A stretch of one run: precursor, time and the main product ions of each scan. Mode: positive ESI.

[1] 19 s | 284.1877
```
> peak 58.0893 / 5
> peak 63.9455 / 5
> peak 87.0441 / 9
> peak 105.0337 / 24
> peak 114.0600 / 16
> peak 115.0563 / 100
> peak 131.0304 / 6
> peak 160.8059 / 6
> peak 163.0695 / 8
> peak 163.0752 / 38
> peak 169.1139 / 7
> peak 174.8120 / 6
> peak 188.7791 / 7
> peak 221.1186 / 33
> peak 230.8691 / 9
> peak 262.8787 / 7
> peak 264.0999 / 6
```

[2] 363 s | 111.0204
```
> peak 69.0452 / 3
> peak 70.0655 / 2
> peak 87.0042 / 13
> peak 88.0044 / 100
> peak 89.0021 / 43
> peak 97.0097 / 37
> peak 98.0074 / 15
> peak 100.0140 / 2
> peak 100.0244 / 3
```

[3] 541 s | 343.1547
```
> peak 105.0336 / 62
> peak 106.0370 / 7
> peak 143.9831 / 2
> peak 163.0756 / 100
> peak 164.0791 / 10
> peak 260.8170 / 2
> peak 281.1607 / 2
```

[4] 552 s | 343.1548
```
> peak 105.0337 / 73
> peak 106.0371 / 4
> peak 163.0756 / 100
> peak 164.0790 / 11
> peak 211.1572 / 2
```

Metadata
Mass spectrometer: Q Exactive
Run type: blank
Method: C18 positive mode DDA Q Exactive
Dataset: Maternal Infant Mouse Antibiotics
Keywords: antibiotics, milk
